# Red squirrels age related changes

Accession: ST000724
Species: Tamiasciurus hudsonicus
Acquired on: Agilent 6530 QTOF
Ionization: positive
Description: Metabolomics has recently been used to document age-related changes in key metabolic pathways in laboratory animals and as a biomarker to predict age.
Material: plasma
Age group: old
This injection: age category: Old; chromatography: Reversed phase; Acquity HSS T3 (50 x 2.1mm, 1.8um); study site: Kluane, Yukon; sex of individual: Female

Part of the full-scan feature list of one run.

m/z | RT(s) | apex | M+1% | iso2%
213.149 | 1042 | 8.5e3 | - | -
247.133 | 1042 | 4.9e3 | - | -
335.187 | 1043 | 4.9e3 | - | -
345.169 | 1045 | 1.8e4 | 22 | -
265.143 | 1047 | 1.1e4 | - | -
451.232 | 1047 | 8.9e3 | 30 | -
300.200 | 1048 | 1.1e4 | - | -
301.208 | 1048 | 3.4e3 | - | -
311.188 | 1048 | 1.8e4 | 21 | -
223.168 | 1048 | 1.2e4 | - | -
201.184 | 1048 | 6.2e3 | 15 | -
230.248 | 1049 | 6.5e3 | 24 | -
183.174 | 1049 | 4.7e3 | 13 | -
294.635 | 1049 | 9.9e3 | - | -
572.297 | 1049 | 8.7e3 | 31 | -
302.623 | 1049 | 3.4e3 | - | -
295.147 | 1050 | 4.3e3 | - | -
158.055 | 1052 | 1.2e4 | 22 | -
234.589 | 1052 | 5.2e3 | - | -
279.056 | 1052 | 5.1e3 | 21 | -
149.060 | 1052 | 1.0e4 | - | -
217.086 | 1052 | 4.1e3 | - | -
197.150 | 1053 | 3.6e3 | - | -
211.169 | 1053 | 1.1e4 | 20 | -
311.213 | 1053 | 8.4e3 | - | -
138.568 | 1054 | 5.2e3 | - | -
225.152 | 1054 | 4.0e3 | - | -
291.160 | 1054 | 4.0e3 | - | -
249.151 | 1055 | 5.6e3 | 19 | -
277.180 | 1055 | 5.3e3 | - | -
290.269 | 1056 | 4.4e3 | - | -
143.961 | 1057 | 7.2e3 | - | -
274.274 | 1057 | 3.9e3 | 19 | -
255.160 | 1058 | 5.8e3 | - | -
295.158 | 1059 | 6.3e3 | - | -
339.213 | 1059 | 4.1e3 | 33 | -
333.200 | 1060 | 3.6e3 | - | -
508.269 | 1060 | 8.4e3 | 31 | -
96.962 | 1060 | 3.3e3 | - | -
294.636 | 1063 | 6.5e3 | - | -
572.296 | 1063 | 5.2e3 | 32 | -
437.242 | 1063 | 3.6e3 | - | -
172.170 | 1063 | 9.0e3 | 15 | -
307.190 | 1063 | 6.4e3 | 25 | 21
249.181 | 1064 | 5.5e3 | 20 | -
281.174 | 1065 | 5.9e3 | 21 | -
461.254 | 1065 | 4.0e3 | 33 | -
519.261 | 1065 | 3.4e3 | - | -
143.959 | 1066 | 6.8e3 | - | -
349.207 | 1066 | 4.3e3 | 24 | -
295.643 | 1066 | 3.9e3 | - | -
273.149 | 1067 | 4.5e3 | - | -
337.201 | 1068 | 5.4e3 | 24 | -
400.270 | 1068 | 6.0e3 | - | -
535.211 | 1070 | 7.5e3 | 39 | -
295.190 | 1070 | 7.4e3 | - | -
344.280 | 1070 | 4.1e3 | 32 | -
590.310 | 1070 | 1.2e4 | 33 | -
269.175 | 1070 | 5.2e3 | 20 | -
591.311 | 1070 | 4.2e3 | - | -
582.339 | 1072 | 4.3e3 | 35 | 21
357.205 | 1072 | 5.5e3 | 27 | -
389.231 | 1073 | 6.9e3 | - | -
230.248 | 1073 | 6.1e3 | 17 | -
237.150 | 1073 | 3.7e3 | - | -
307.196 | 1074 | 3.6e3 | - | -
349.229 | 1074 | 3.7e3 | 33 | -
151.147 | 1075 | 3.2e3 | - | -
353.227 | 1075 | 4.3e3 | 24 | -
223.134 | 1075 | 3.3e3 | - | -
733.138 | 1076 | 6.7e3 | 36 | 97
302.118 | 1076 | 6.6e3 | - | -
303.623 | 1076 | 4.3e3 | - | -
569.291 | 1076 | 4.0e3 | 49 | -
302.621 | 1077 | 1.2e4 | - | -
104.107 | 1077 | 3.4e3 | - | -
435.237 | 1077 | 5.4e3 | - | -
427.247 | 1078 | 7.0e3 | 27 | -
296.150 | 1078 | 3.2e3 | - | -
291.159 | 1079 | 1.2e4 | 18 | -
403.212 | 1079 | 9.3e3 | 27 | -
582.340 | 1079 | 3.4e3 | 41 | -
221.152 | 1080 | 3.9e3 | - | -
529.315 | 1081 | 1.2e4 | 35 | -
508.269 | 1081 | 6.5e3 | 28 | -
435.265 | 1081 | 4.7e3 | - | -
814.837 | 1082 | 1.4e4 | - | -
815.835 | 1082 | 1.3e4 | - | -
820.832 | 1082 | 5.1e3 | 59 | -
479.338 | 1082 | 4.8e3 | 34 | -
333.205 | 1082 | 4.5e3 | 27 | -
824.823 | 1082 | 4.3e3 | - | -
409.258 | 1082 | 7.2e3 | 27 | -
824.573 | 1082 | 3.8e3 | 96 | -
519.330 | 1083 | 7.8e3 | 29 | -
820.583 | 1083 | 4.8e3 | 92 | -
356.281 | 1083 | 4.8e3 | - | -
302.622 | 1085 | 1.2e4 | 37 | -
733.139 | 1085 | 8.3e3 | 36 | 96
302.120 | 1085 | 4.9e3 | - | -
697.164 | 1085 | 3.4e3 | 57 | 84
104.108 | 1085 | 3.4e3 | - | -
287.641 | 1085 | 3.3e3 | 43 | -
303.624 | 1086 | 4.9e3 | - | -
569.293 | 1086 | 4.6e3 | 48 | -
351.216 | 1086 | 1.0e4 | 24 | -
439.264 | 1086 | 3.2e3 | 37 | -
229.090 | 1087 | 3.6e3 | - | -
231.136 | 1087 | 6.3e3 | 17 | -
267.163 | 1088 | 4.3e3 | 23 | -
363.216 | 1088 | 3.4e3 | 25 | -
566.352 | 1089 | 6.7e3 | 33 | -
582.340 | 1089 | 8.6e3 | 34 | -
303.628 | 1089 | 5.3e3 | - | -
235.133 | 1090 | 8.9e3 | 16 | -
408.243 | 1090 | 3.4e3 | - | -
309.204 | 1090 | 8.6e3 | 22 | -
508.270 | 1090 | 5.7e3 | 36 | -
441.283 | 1090 | 4.1e3 | 29 | -
353.231 | 1091 | 4.1e3 | 29 | -
233.569 | 1091 | 3.6e3 | - | -
274.181 | 1092 | 2.1e4 | 25 | 6
339.215 | 1093 | 6.2e3 | - | -
510.283 | 1094 | 9.0e3 | 30 | 8
295.190 | 1095 | 7.0e3 | - | -
195.108 | 1095 | 3.7e3 | - | -
225.147 | 1095 | 5.7e3 | - | -
143.961 | 1096 | 7.7e3 | - | -
113.964 | 1096 | 3.8e3 | - | -
361.202 | 1096 | 3.7e3 | - | -
341.120 | 1098 | 5.5e3 | 32 | -
363.102 | 1098 | 5.5e3 | 32 | -
357.206 | 1098 | 4.9e3 | - | -
389.267 | 1099 | 8.4e3 | 32 | -
371.258 | 1099 | 8.1e3 | - | -
447.272 | 1099 | 6.3e3 | 35 | -
149.060 | 1099 | 6.0e3 | 16 | -
289.146 | 1099 | 4.2e3 | - | -
235.139 | 1099 | 3.7e3 | - | -
372.255 | 1099 | 3.4e3 | - | -
111.117 | 1100 | 5.9e3 | 10 | -
249.151 | 1100 | 5.0e3 | - | -
409.255 | 1100 | 4.8e3 | 29 | -
199.170 | 1100 | 4.6e3 | 19 | -
502.241 | 1100 | 4.0e3 | 32 | -
387.215 | 1101 | 5.3e3 | - | -
128.988 | 1102 | 6.2e3 | - | -
207.136 | 1102 | 3.6e3 | - | -
497.347 | 1102 | 3.2e3 | 41 | -
519.329 | 1103 | 3.5e3 | 35 | -
349.202 | 1103 | 1.2e4 | 22 | -
582.341 | 1103 | 7.2e3 | 34 | 15
389.238 | 1104 | 3.5e3 | - | -
327.217 | 1104 | 3.4e3 | - | -
195.102 | 1104 | 3.3e3 | - | -
381.226 | 1104 | 9.8e3 | 23 | -
309.206 | 1104 | 5.5e3 | 24 | -
363.215 | 1105 | 3.4e3 | - | -
403.213 | 1106 | 3.8e3 | - | -
183.137 | 1106 | 4.4e3 | - | -
419.213 | 1107 | 5.8e3 | - | -
391.246 | 1107 | 5.6e3 | 25 | -
143.959 | 1108 | 7.4e3 | - | -
373.201 | 1108 | 4.1e3 | 36 | -
572.295 | 1110 | 1.8e4 | 29 | -
294.635 | 1110 | 1.1e4 | 40 | -
302.621 | 1110 | 3.7e3 | - | -
153.128 | 1110 | 1.0e4 | 16 | -
733.138 | 1110 | 6.5e3 | 39 | 104
461.253 | 1110 | 3.7e3 | - | -
435.238 | 1111 | 5.7e3 | 31 | -
570.220 | 1111 | 5.0e3 | 38 | -
400.270 | 1111 | 3.8e3 | - | -
554.248 | 1111 | 1.2e4 | 32 | -
462.267 | 1111 | 1.0e4 | 34 | -
569.215 | 1111 | 3.5e3 | - | -
273.118 | 1111 | 3.4e3 | - | -
480.278 | 1112 | 2.0e4 | 32 | 12
361.201 | 1112 | 9.4e3 | 26 | -
560.264 | 1112 | 6.6e3 | 35 | -
516.299 | 1112 | 6.5e3 | - | -
237.151 | 1112 | 4.2e3 | - | -
533.324 | 1112 | 4.9e3 | - | -
349.229 | 1112 | 4.1e3 | - | -
441.279 | 1112 | 3.8e3 | - | -
285.104 | 1113 | 6.3e3 | 28 | -
357.205 | 1113 | 1.7e4 | 22 | 11
582.340 | 1113 | 7.2e3 | 38 | 23
295.117 | 1113 | 4.8e3 | - | -
249.150 | 1113 | 4.6e3 | 20 | -
254.085 | 1113 | 4.2e3 | - | -
317.211 | 1114 | 5.0e3 | - | -
227.164 | 1114 | 4.4e3 | - | -
771.407 | 1114 | 5.8e3 | 50 | 17
238.589 | 1114 | 4.5e3 | - | -
419.210 | 1115 | 8.4e3 | 27 | -
404.301 | 1115 | 7.3e3 | - | -
138.062 | 1115 | 6.1e3 | 17 | -
491.137 | 1115 | 5.7e3 | 32 | -
238.587 | 1115 | 4.2e3 | - | -
